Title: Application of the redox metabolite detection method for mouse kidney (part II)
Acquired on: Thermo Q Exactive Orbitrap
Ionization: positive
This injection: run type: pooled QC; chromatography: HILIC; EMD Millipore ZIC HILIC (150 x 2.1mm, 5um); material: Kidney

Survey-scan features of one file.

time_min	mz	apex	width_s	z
2.49	416.146	4.9e5	7	-
2.54	240.078	1.7e7	18	1
2.57	74.096	1.6e7	10	-
2.57	195.123	3.1e6	13	1
2.59	237.105	3.5e6	18	-
2.62	221.110	1.3e8	19	1
2.62	222.109	8.3e5	18	-
2.64	114.091	6.5e5	416	-
2.67	221.102	1.1e6	19	-
2.67	221.099	1.0e6	19	-
2.69	167.081	8.2e5	13	1
2.74	74.096	1.5e7	16	-
2.74	194.081	5.8e5	19	1
2.77	238.063	1.6e6	19	-
2.86	168.123	1.5e6	13	1
2.89	151.096	3.5e6	13	1
2.89	170.045	2.3e6	18	1
2.89	188.055	1.6e6	21	1
2.91	251.123	2.3e6	21	1
2.94	260.185	1.3e6	21	1
2.94	316.211	1.2e6	22	1
3.01	74.096	1.2e7	9	-
3.06	124.087	1.1e6	6	-
3.09	74.096	1.3e7	18	-
3.09	144.982	2.1e6	21	1
3.11	102.055	5.0e5	12	-
3.19	123.055	8.7e7	9	1
3.26	148.043	2.5e6	16	1
3.26	124.052	6.7e5	15	-
3.28	153.066	2.1e6	18	1
3.33	226.143	5.4e5	25	-
3.36	74.096	1.1e7	9	-
3.36	250.093	5.0e6	16	1
3.38	246.170	2.0e6	21	1
3.43	427.117	8.0e5	19	1
3.48	74.096	9.4e6	19	-
3.48	474.009	7.4e6	12	1
3.51	445.978	1.7e7	21	1
3.53	450.933	2.4e6	13	1
3.53	466.908	2.0e6	12	1
3.53	836.916	5.4e5	10	1
3.55	846.906	5.8e5	10	1
3.68	185.092	3.6e6	17	1
3.70	434.935	5.9e6	39	-
3.72	418.961	1.3e7	36	1
3.72	816.932	1.8e6	38	1
3.72	436.931	8.0e5	39	-
3.75	413.983	9.1e5	25	-
3.82	113.071	5.2e5	16	-
3.84	414.006	1.6e8	23	1
3.84	814.933	8.1e6	38	1
3.84	442.037	4.8e6	25	1
3.84	809.978	4.0e6	22	1
3.84	491.983	6.7e5	31	1
3.84	488.395	4.8e5	106	1
3.87	232.154	9.8e6	22	1
3.87	257.076	2.3e6	23	1
3.87	378.968	6.8e5	22	-
3.89	150.112	1.2e6	19	1
4.01	239.139	8.6e5	124	-
4.04	435.939	8.9e5	39	-
4.06	191.048	4.9e6	19	1
4.06	172.097	1.1e6	20	1
4.06	190.107	8.5e5	61	1
4.09	189.123	5.7e5	22	1
4.16	268.103	3.7e7	20	1
4.16	134.027	1.8e6	19	1
4.16	836.915	5.8e5	19	1
4.16	269.100	5.1e5	18	-
4.21	74.096	8.1e6	45	-
4.23	275.015	1.3e6	22	1
4.23	180.086	1.1e6	32	1
4.23	217.118	7.1e5	22	-
4.26	74.096	7.9e6	9	-
4.31	220.118	1.0e7	22	1
4.31	257.113	1.3e6	19	1
4.41	139.050	6.1e5	19	1
4.50	74.096	7.1e6	30	-
4.53	136.062	1.0e7	15	1
4.53	334.113	7.6e5	19	1
4.53	176.092	5.8e5	25	-
4.53	289.055	5.2e5	21	1
4.68	284.196	9.0e5	65	1
4.70	166.086	5.5e6	7	-
4.70	144.982	1.3e6	66	-
4.70	416.111	7.1e5	27	1
4.70	337.031	5.1e5	59	-
4.75	114.066	6.7e6	19	1
4.78	218.138	6.6e6	22	1
4.78	158.117	3.2e6	7	-
4.80	141.066	8.6e5	22	1
4.87	158.117	5.8e6	6	-
4.87	120.081	3.5e6	19	1
4.90	166.086	1.2e7	18	1
4.90	413.138	9.1e5	21	1
4.90	113.034	6.8e5	19	-
4.92	176.113	1.5e6	21	-
4.95	137.046	1.2e7	4	-
4.95	74.096	6.8e6	7	-
4.95	245.076	4.7e5	19	-
